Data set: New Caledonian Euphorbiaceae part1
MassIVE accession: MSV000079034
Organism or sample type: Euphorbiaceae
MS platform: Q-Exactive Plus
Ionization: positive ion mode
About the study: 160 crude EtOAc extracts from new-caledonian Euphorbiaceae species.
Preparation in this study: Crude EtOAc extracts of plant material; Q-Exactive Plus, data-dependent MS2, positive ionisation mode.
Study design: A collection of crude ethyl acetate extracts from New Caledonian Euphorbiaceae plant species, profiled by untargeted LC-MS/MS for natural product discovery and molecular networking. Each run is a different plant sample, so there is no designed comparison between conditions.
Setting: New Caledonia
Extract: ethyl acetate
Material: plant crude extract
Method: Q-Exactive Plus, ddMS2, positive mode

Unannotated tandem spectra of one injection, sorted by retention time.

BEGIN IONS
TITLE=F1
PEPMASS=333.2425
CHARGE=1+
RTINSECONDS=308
63.892 10
81.070 18
93.070 18
95.086 27
105.070 8
107.086 20
109.101 18
119.086 15
121.101 15
123.117 14
125.096 9
133.101 12
135.117 33
145.101 13
147.117 14
149.132 25
159.117 15
161.132 12
163.148 21
173.132 19
185.132 9
187.148 8
243.211 100
244.215 14
245.226 16
255.211 25
273.220 9
283.206 8
END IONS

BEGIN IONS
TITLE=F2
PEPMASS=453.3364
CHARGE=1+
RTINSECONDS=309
69.071 27
81.070 56
93.070 36
95.086 100
105.070 33
107.086 81
109.102 70
119.086 80
121.101 82
123.117 47
133.101 61
135.117 53
145.101 49
147.117 48
149.133 39
159.117 46
161.133 46
163.148 28
171.117 31
173.133 51
175.148 55
177.164 26
185.133 30
187.148 59
189.164 42
199.148 35
201.164 48
435.332 36
END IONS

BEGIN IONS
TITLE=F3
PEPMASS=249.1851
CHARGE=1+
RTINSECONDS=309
67.055 3
69.071 3
71.086 100
72.090 3
79.055 3
81.034 5
81.070 5
83.086 3
91.055 5
93.070 4
95.086 5
99.081 64
105.070 3
107.050 3
107.086 4
109.065 4
119.086 3
121.101 3
133.101 8
135.081 4
137.096 5
147.117 3
149.096 9
151.112 29
161.096 3
167.107 8
231.174 3
249.185 11
END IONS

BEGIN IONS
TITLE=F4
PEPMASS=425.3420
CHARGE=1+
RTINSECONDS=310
63.955 20
81.070 36
93.070 19
95.086 77
105.070 19
107.086 40
109.102 63
119.086 34
121.101 49
123.117 59
133.101 64
135.117 55
137.133 17
145.101 17
147.117 34
149.133 57
159.117 21
161.133 26
163.148 16
173.133 20
175.148 22
187.148 28
189.164 52
191.180 26
201.164 17
205.159 38
407.331 42
425.342 100
END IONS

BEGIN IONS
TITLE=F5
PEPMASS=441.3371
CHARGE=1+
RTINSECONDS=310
57.071 12
69.070 18
81.070 65
83.086 16
93.070 11
95.086 100
107.086 19
109.102 47
119.086 15
121.102 24
123.117 48
133.101 14
135.117 21
137.133 94
145.101 13
147.117 17
149.132 16
159.117 13
161.133 13
173.133 17
175.148 14
177.128 12
185.132 12
187.148 16
191.180 14
199.148 13
215.144 17
227.179 12
END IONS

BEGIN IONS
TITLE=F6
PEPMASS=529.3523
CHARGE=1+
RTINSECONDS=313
81.070 19
95.086 34
105.070 18
107.086 35
109.102 19
119.086 57
121.102 31
133.101 33
135.117 44
147.117 22
161.132 28
173.133 43
175.148 66
177.164 24
187.148 36
189.164 77
215.143 55
217.159 31
233.154 23
261.148 22
269.189 33
315.196 25
405.315 32
413.266 24
465.336 69
483.346 61
511.342 65
529.352 100
END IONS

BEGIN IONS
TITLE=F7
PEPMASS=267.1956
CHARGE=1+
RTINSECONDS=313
55.055 10
63.933 17
67.055 15
69.071 10
71.086 100
79.055 8
81.034 7
81.070 14
83.086 8
91.055 7
93.070 10
95.086 15
99.081 41
105.070 7
107.049 5
107.086 8
109.101 10
119.086 7
121.101 8
133.102 12
135.081 8
137.096 8
147.117 5
149.096 7
151.112 27
167.107 9
211.149 3
249.185 4
END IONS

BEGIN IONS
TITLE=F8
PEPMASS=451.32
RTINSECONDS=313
81.070 50
93.070 42
95.086 100
105.070 43
107.086 93
109.101 84
119.086 84
121.101 97
123.117 55
133.101 86
135.117 78
145.101 62
147.117 75
149.133 40
157.102 47
159.117 69
161.133 58
171.117 48
173.133 79
175.149 68
185.133 59
187.148 74
189.164 55
199.148 43
201.164 69
213.164 48
253.195 40
405.316 89
END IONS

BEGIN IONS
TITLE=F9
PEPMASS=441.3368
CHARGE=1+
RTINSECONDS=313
63.971 33
81.070 54
93.070 22
95.086 100
105.070 20
107.086 46
109.101 68
119.086 36
121.101 57
123.117 41
133.101 48
135.117 52
137.133 57
145.101 30
147.117 38
149.132 33
159.117 32
161.133 34
163.148 28
173.133 33
175.148 31
185.133 23
187.148 33
189.164 39
191.180 25
201.164 31
203.180 20
215.180 21
END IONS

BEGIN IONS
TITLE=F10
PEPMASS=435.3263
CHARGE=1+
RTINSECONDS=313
81.070 52
93.070 50
95.086 98
105.070 44
107.086 100
109.102 80
119.086 80
121.101 100
133.101 86
135.080 70
135.117 71
145.101 71
147.117 74
149.096 40
157.101 46
159.117 75
161.132 72
163.149 40
171.117 62
173.133 65
175.148 42
185.133 51
187.148 61
189.164 44
199.148 56
201.164 51
213.164 45
435.333 51
END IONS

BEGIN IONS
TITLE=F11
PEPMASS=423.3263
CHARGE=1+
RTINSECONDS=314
69.071 29
81.070 60
93.070 35
95.086 100
105.070 31
107.086 79
109.102 83
119.086 70
121.101 78
123.117 44
133.101 67
135.117 66
145.101 46
147.117 60
149.133 41
159.117 67
161.133 58
163.148 35
173.133 50
175.148 45
177.164 26
185.133 31
187.148 52
189.164 51
199.148 26
201.164 61
203.180 36
215.179 38
END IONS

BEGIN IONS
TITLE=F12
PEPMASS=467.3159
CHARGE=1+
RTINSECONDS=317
63.973 39
95.086 58
105.070 31
107.086 49
109.102 37
119.086 100
121.101 46
133.101 61
135.117 40
137.096 40
145.101 62
147.117 54
149.096 46
159.117 56
161.132 49
173.133 68
175.148 65
185.132 39
187.148 76
191.144 32
199.148 59
201.163 42
203.143 34
215.142 33
229.159 31
291.211 35
403.301 79
421.310 50
END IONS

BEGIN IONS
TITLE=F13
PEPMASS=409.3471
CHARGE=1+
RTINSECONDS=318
69.070 7
81.070 20
93.070 11
95.086 55
105.070 13
107.086 29
109.102 24
119.086 31
121.101 27
123.117 12
133.101 17
135.117 23
137.133 9
145.101 31
147.117 17
149.133 12
159.117 18
161.133 20
163.148 22
173.133 22
175.148 12
187.148 100
188.152 9
189.164 29
191.180 10
201.164 30
203.180 11
409.349 8
END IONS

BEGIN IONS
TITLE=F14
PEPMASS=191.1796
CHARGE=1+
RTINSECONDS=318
55.055 6
57.071 3
67.055 3
69.071 24
79.055 5
81.070 11
83.086 13
93.070 17
95.086 66
96.089 4
97.102 10
105.070 3
105.963 3
107.086 38
108.089 2
109.102 33
111.117 2
119.086 3
121.101 72
122.105 4
123.117 7
133.101 3
135.117 59
136.120 3
145.101 2
149.133 16
163.148 3
191.180 100
END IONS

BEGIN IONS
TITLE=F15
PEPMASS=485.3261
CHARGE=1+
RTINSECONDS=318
81.070 48
93.070 30
95.086 100
105.070 40
107.086 74
109.101 77
119.086 80
121.101 76
123.117 40
133.101 65
135.117 55
145.101 54
147.117 46
149.133 39
159.117 48
161.096 29
161.132 42
173.133 38
175.148 66
185.133 35
187.149 66
189.164 72
199.149 30
201.128 44
201.164 35
203.143 36
421.311 30
467.314 33
END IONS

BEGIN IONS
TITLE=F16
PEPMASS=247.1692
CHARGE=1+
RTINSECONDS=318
63.885 3
69.070 2
81.070 2
93.070 2
95.086 3
105.070 3
107.086 4
109.101 2
119.086 4
121.101 2
131.086 8
133.101 5
145.101 12
147.117 3
159.117 8
161.132 3
173.132 3
201.164 100
202.167 12
203.179 4
216.114 2
219.174 4
247.169 8
END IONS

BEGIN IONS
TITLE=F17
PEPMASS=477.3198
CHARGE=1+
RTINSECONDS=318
93.031 3
95.086 3
107.086 2
109.102 2
121.101 2
135.117 2
138.065 5
151.073 2
207.135 4
208.143 13
305.208 4
385.307 2
403.282 3
415.318 100
416.321 17
END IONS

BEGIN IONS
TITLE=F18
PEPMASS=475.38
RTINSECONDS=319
81.070 29
83.086 18
95.086 97
107.086 36
109.101 79
111.081 25
119.086 33
121.101 52
123.117 100
127.112 21
133.101 44
135.081 37
135.117 56
147.117 38
149.096 27
149.133 35
159.117 20
161.132 26
173.133 18
175.148 19
187.148 23
189.164 33
199.148 29
201.164 23
203.143 19
203.180 29
205.159 19
217.159 56
END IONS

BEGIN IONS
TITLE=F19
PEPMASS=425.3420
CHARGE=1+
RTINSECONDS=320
69.071 22
81.071 62
83.086 19
93.070 31
95.086 100
105.070 28
107.086 61
109.102 75
119.086 45
121.102 71
123.117 43
133.101 65
135.117 59
137.133 35
145.101 26
147.117 61
149.133 44
159.117 39
161.133 81
163.148 31
173.133 23
175.148 33
177.164 21
187.148 31
189.164 50
191.180 39
203.180 28
217.196 24
END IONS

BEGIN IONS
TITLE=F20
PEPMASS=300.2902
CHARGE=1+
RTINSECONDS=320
57.071 16
58.066 37
69.071 2
71.086 12
81.070 3
83.086 2
85.102 6
95.086 3
104.071 62
107.086 2
109.101 3
121.101 2
269.045 2
282.279 2
300.290 100
END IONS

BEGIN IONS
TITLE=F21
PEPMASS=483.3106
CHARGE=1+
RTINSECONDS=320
81.070 51
93.070 31
95.086 100
105.070 43
107.086 91
109.101 81
119.086 81
121.101 84
123.117 39
133.101 93
135.081 33
135.117 66
145.101 66
147.117 57
149.133 36
159.117 63
161.133 52
163.148 40
173.133 70
175.148 77
185.133 43
187.148 58
189.164 47
201.127 61
203.143 37
215.143 36
217.159 35
437.306 52
END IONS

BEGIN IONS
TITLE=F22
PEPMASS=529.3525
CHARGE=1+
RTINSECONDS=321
81.070 17
93.070 16
95.086 43
107.086 44
109.102 26
119.086 35
121.101 35
123.117 20
133.101 28
135.117 40
147.117 20
149.133 19
157.101 16
161.096 14
161.132 23
171.117 19
173.133 14
175.148 29
177.164 22
187.148 21
189.164 46
201.164 16
205.159 14
227.179 15
255.175 22
269.190 16
451.322 13
529.353 100
END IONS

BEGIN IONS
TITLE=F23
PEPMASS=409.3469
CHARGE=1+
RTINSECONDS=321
81.070 56
93.070 28
95.086 94
105.070 27
107.086 65
109.101 57
119.086 47
121.101 65
123.117 32
133.101 42
135.117 58
137.132 23
145.101 34
147.117 46
149.133 55
159.117 35
161.133 46
163.148 75
173.132 32
175.148 36
177.163 22
187.148 100
189.164 53
201.164 44
203.180 35
215.179 27
255.211 32
409.349 37
END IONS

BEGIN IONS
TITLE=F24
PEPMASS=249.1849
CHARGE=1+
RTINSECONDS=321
55.055 6
67.055 14
69.071 11
71.086 7
79.055 13
81.070 15
91.055 30
93.070 13
95.086 12
105.070 17
107.086 8
109.101 11
119.086 100
121.101 13
123.117 6
133.101 78
134.105 6
135.117 7
137.096 19
147.080 14
147.117 30
161.096 7
161.132 13
165.091 20
203.179 92
204.183 10
231.174 9
249.185 10
END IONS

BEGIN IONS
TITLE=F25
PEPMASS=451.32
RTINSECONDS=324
64.017 27
81.070 27
95.086 50
105.070 33
107.086 46
109.102 37
119.086 100
121.101 46
133.101 78
135.080 100
135.117 31
145.101 46
147.117 55
149.096 26
159.117 43
161.096 30
161.132 42
173.132 44
175.112 51
175.148 62
177.163 25
187.148 73
189.164 66
199.148 45
201.164 92
203.143 55
217.159 33
405.316 30
END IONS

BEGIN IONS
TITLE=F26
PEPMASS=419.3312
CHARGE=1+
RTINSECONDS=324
81.070 26
95.086 53
105.070 26
107.086 44
109.102 47
119.086 53
121.101 42
123.117 24
131.086 24
133.101 52
135.117 30
145.101 36
147.117 47
159.117 45
161.133 43
171.117 34
173.132 48
175.148 67
185.133 33
187.148 39
199.148 51
201.164 39
213.164 30
215.179 21
227.179 28
309.221 36
335.237 23
419.331 100
END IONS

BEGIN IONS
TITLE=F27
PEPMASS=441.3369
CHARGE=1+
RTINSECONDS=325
81.071 45
93.070 41
95.086 63
105.070 29
107.086 56
109.102 59
119.086 49
121.101 100
123.117 32
133.101 62
135.117 53
145.101 34
147.117 39
149.133 52
159.117 61
161.133 46
163.149 27
173.132 44
175.148 36
185.133 22
187.148 43
189.164 35
191.143 21
191.180 22
199.148 26
201.164 28
217.159 21
311.238 35
END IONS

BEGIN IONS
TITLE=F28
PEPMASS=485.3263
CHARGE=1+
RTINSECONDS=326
63.966 30
95.086 37
107.086 21
109.101 20
119.086 28
121.101 23
135.117 19
147.117 22
149.133 86
159.116 20
161.096 21
161.133 18
163.148 18
173.133 32
175.148 37
187.148 37
189.164 39
191.143 32
215.143 19
231.138 27
403.301 28
421.311 72
422.314 17
439.324 26
449.306 32
467.317 100
468.318 25
485.327 26
END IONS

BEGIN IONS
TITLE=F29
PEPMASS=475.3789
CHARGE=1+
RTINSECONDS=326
81.071 23
93.070 20
95.086 60
107.086 36
109.102 42
119.086 51
121.102 47
133.102 26
135.117 44
139.112 21
145.101 20
147.117 25
159.117 25
163.148 31
165.128 57
173.133 20
175.148 26
177.164 100
187.148 30
201.164 49
203.180 65
219.175 22
227.180 21
231.175 33
249.185 27
283.243 23
409.347 29
439.359 30
END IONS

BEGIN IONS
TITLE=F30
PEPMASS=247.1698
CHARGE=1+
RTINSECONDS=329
55.055 8
69.071 6
81.071 8
83.086 6
93.071 12
95.086 21
105.070 13
107.086 25
109.102 8
119.086 36
121.102 10
131.086 14
133.102 53
145.102 29
147.117 10
159.117 38
161.133 10
163.076 10
173.097 6
173.133 20
177.091 45
187.148 6
191.107 6
201.164 100
202.168 12
203.180 6
229.159 12
247.170 9
END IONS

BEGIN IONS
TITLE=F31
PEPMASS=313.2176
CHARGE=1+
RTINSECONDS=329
81.071 39
83.086 30
93.071 34
95.086 71
105.071 27
107.086 50
109.102 41
119.086 34
121.102 30
133.102 30
135.118 32
145.102 37
157.102 40
159.118 58
171.118 58
173.133 43
185.133 33
187.149 29
197.133 36
211.149 36
213.165 56
227.181 45
228.188 54
231.138 28
253.196 27
257.155 31
267.212 45
313.217 100
END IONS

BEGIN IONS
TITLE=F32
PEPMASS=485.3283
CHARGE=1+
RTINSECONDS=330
81.071 29
95.086 62
105.070 25
107.086 53
109.102 48
119.086 57
121.102 41
133.102 46
135.117 32
145.101 33
147.117 27
149.133 36
159.117 28
161.133 21
163.149 28
173.133 37
175.149 100
185.133 22
187.148 42
189.165 41
191.143 84
201.164 21
203.144 28
221.154 26
421.311 38
439.321 36
467.317 59
485.329 38
END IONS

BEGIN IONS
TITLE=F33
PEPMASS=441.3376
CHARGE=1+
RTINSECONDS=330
69.071 36
81.071 51
93.070 36
95.086 100
105.070 52
107.086 75
109.102 90
119.086 62
121.102 79
123.117 53
133.102 76
135.117 83
145.102 47
147.117 63
149.133 47
159.117 45
161.133 52
163.149 40
173.133 40
175.149 57
177.164 37
187.149 62
189.164 94
191.180 27
201.164 56
207.175 62
219.175 86
251.164 37
END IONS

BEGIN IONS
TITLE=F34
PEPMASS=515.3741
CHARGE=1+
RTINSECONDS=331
63.895 17
81.071 24
93.071 21
95.086 59
105.070 15
107.086 37
109.102 38
119.086 38
121.102 59
123.117 20
133.102 34
135.117 39
145.102 15
147.117 26
149.133 27
159.117 18
161.133 28
173.133 18
175.149 43
177.164 19
187.149 18
189.164 45
191.180 22
199.149 14
201.165 26
217.159 17
219.175 16
515.375 100
END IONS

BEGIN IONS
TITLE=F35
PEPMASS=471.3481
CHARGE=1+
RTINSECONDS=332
81.071 38
95.086 65
107.086 43
109.102 61
119.086 53
121.102 66
123.117 40
133.101 43
135.117 55
147.117 33
149.133 27
159.117 23
161.133 27
163.148 22
173.133 27
175.149 64
177.164 28
185.133 27
187.149 32
189.164 100
191.180 26
199.149 24
201.164 26
203.143 42
207.175 42
217.159 29
407.331 27
425.343 67
END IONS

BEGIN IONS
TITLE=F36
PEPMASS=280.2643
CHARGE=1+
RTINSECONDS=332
55.055 29
57.071 27
64.044 15
67.055 58
69.071 64
71.086 15
79.055 11
81.071 99
83.086 54
93.070 20
95.086 100
97.102 35
100.076 13
105.070 15
107.086 23
109.102 62
114.092 15
119.086 21
121.102 23
123.117 30
133.102 28
135.117 17
137.133 12
147.117 20
161.133 15
163.149 13
245.227 23
263.237 16
END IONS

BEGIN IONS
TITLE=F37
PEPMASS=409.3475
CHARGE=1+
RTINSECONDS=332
81.071 60
93.071 35
95.086 100
105.070 27
107.086 67
109.102 64
119.086 47
121.102 62
123.117 37
133.101 51
135.117 51
145.101 34
147.117 53
149.133 84
159.117 31
161.133 44
163.148 84
173.133 30
175.149 46
177.164 31
187.148 59
189.164 49
201.164 38
203.180 47
215.180 28
255.211 38
269.227 27
409.350 45
END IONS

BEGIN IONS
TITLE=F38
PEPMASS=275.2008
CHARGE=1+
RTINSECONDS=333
55.019 38
55.055 35
67.055 55
69.071 35
79.055 48
81.070 75
83.086 20
91.055 48
93.070 60
95.086 43
97.065 43
105.070 81
107.050 24
107.086 65
109.065 19
109.102 39
119.086 93
121.101 42
131.086 33
133.101 100
135.081 20
145.101 36
147.117 75
149.096 81
159.117 31
173.133 20
229.195 30
275.201 98
END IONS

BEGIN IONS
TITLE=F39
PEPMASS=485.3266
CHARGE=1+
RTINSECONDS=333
81.070 29
95.086 64
107.086 48
109.102 47
119.086 45
121.101 52
123.117 24
133.101 43
135.117 41
145.101 32
147.117 43
149.133 33
159.117 39
161.132 30
173.132 40
175.148 100
177.164 37
187.148 50
189.164 44
201.128 23
201.164 35
203.143 39
205.159 33
221.154 26
421.311 41
439.320 43
467.317 29
485.329 32
END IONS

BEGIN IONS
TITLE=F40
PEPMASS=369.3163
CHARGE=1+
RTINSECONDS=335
81.071 40
93.070 30
95.086 42
105.070 22
107.086 37
109.102 34
119.086 31
121.102 39
123.117 17
133.102 33
135.117 61
145.102 18
147.117 100
149.133 33
159.117 19
161.133 53
163.148 32
173.133 15
175.148 21
187.148 16
189.164 26
191.180 17
201.164 15
203.180 18
215.180 25
229.195 24
255.212 15
369.316 19
END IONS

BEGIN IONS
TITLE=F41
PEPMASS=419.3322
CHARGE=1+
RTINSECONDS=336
81.071 26
93.071 14
95.086 33
105.071 16
107.086 100
109.102 25
119.086 22
121.102 29
123.117 13
133.102 24
135.117 22
145.101 22
147.117 49
149.133 17
157.101 13
159.117 32
161.133 25
171.117 16
173.133 25
175.149 17
185.133 16
187.149 27
199.149 23
201.164 18
213.164 18
227.180 21
401.322 15
419.333 82
END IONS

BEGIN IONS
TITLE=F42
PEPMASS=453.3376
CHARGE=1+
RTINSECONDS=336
63.970 21
81.070 21
95.086 43
105.071 18
107.086 35
109.102 34
119.086 44
121.102 36
123.117 18
133.101 33
135.081 19
135.117 27
145.102 26
147.117 31
149.133 21
159.117 28
161.133 30
163.112 25
163.148 25
173.133 26
175.148 33
187.149 59
189.164 47
201.164 100
203.180 23
205.159 57
215.180 18
407.336 17
END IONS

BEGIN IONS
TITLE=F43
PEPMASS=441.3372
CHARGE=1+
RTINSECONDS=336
69.071 14
81.071 29
93.070 19
95.086 57
105.070 15
107.086 32
109.102 39
119.086 28
121.101 38
123.117 25
133.101 28
135.117 30
137.133 13
145.101 15
147.117 24
149.133 20
159.117 18
161.133 26
163.148 14
175.148 22
187.149 14
189.164 30
191.180 23
201.164 17
203.180 29
423.326 100
424.330 21
441.333 15
END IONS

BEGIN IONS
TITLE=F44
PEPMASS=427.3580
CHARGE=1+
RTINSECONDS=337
63.890 32
69.070 19
81.070 60
93.070 28
95.086 100
105.070 25
107.086 61
109.102 59
119.086 39
121.102 64
123.117 33
133.101 49
135.117 66
137.133 40
145.101 32
147.117 42
149.133 41
159.117 29
161.133 46
163.149 34
173.133 33
175.149 35
177.164 19
187.149 42
189.164 46
191.180 23
201.164 43
203.179 22
END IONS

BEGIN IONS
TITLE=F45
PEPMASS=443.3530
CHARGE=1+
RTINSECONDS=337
81.071 48
93.070 26
95.086 100
105.070 21
107.086 53
109.102 74
119.086 39
121.102 67
123.117 38
133.102 36
135.117 49
137.133 33
145.102 23
147.117 43
149.133 34
159.117 32
161.133 38
163.149 26
173.133 35
175.148 40
177.164 36
187.149 40
189.164 36
191.180 22
201.164 27
203.180 25
424.329 34
425.342 24
END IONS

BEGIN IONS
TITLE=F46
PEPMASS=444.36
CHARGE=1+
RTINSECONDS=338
69.071 17
81.070 47
93.070 24
95.086 100
105.070 20
107.086 55
109.102 70
119.086 34
121.102 56
123.117 27
133.101 37
135.117 41
137.133 35
145.101 30
147.117 34
149.133 28
159.117 30
161.133 34
163.148 28
173.133 30
175.148 28
177.164 39
187.148 29
189.164 24
199.148 16
201.164 26
203.180 21
205.159 19
END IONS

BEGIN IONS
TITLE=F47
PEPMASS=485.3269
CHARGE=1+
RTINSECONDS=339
81.070 37
93.070 19
95.086 100
107.086 39
109.101 35
111.081 20
119.086 45
121.101 62
123.117 35
133.101 38
135.117 39
145.101 30
147.117 20
149.133 17
157.101 20
159.117 31
161.133 19
163.148 21
173.133 18
175.148 35
177.164 19
187.148 39
189.164 25
201.164 21
213.165 23
229.195 32
275.201 26
309.257 28
END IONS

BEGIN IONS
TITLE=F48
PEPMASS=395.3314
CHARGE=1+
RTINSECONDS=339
81.070 56
85.065 25
93.070 34
95.086 96
105.070 40
107.086 61
109.102 64
119.086 52
121.101 80
123.117 33
131.086 24
133.101 56
135.117 100
137.132 28
145.101 47
147.117 80
149.133 57
159.117 59
161.132 65
163.148 45
173.132 28
175.148 28
185.133 33
187.148 64
189.164 34
191.180 70
203.180 30
217.195 25
END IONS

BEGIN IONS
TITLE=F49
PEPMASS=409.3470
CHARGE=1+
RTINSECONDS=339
69.071 20
81.070 51
93.070 26
95.086 100
105.070 27
107.086 57
109.102 61
119.086 39
121.101 59
123.117 29
133.101 41
135.117 45
137.133 23
145.101 37
147.117 42
149.133 49
159.117 33
161.133 37
163.148 39
173.132 36
175.148 34
177.164 27
187.148 49
189.164 42
201.164 35
203.180 31
213.164 18
409.349 22
END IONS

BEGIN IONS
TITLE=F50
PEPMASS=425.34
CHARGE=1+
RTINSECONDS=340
63.925 24
81.070 48
93.070 24
95.086 100
105.070 24
107.086 63
109.102 75
119.086 40
121.101 69
123.117 38
133.101 45
135.117 53
137.133 27
145.101 25
147.117 45
149.133 37
159.117 26
161.133 45
163.148 32
173.133 26
175.149 32
177.164 27
187.149 28
189.164 56
191.180 32
201.164 25
203.179 34
217.195 23
END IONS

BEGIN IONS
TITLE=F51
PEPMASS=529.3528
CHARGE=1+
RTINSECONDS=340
81.070 23
95.086 49
105.070 17
107.086 24
109.102 24
119.086 36
121.101 36
133.101 28
135.117 41
147.117 21
149.133 20
161.133 16
173.132 23
175.148 48
187.149 48
189.164 52
199.148 15
215.143 36
217.159 22
269.189 16
405.315 17
433.310 15
451.323 48
469.329 18
483.348 19
497.321 19
511.343 26
529.352 100
END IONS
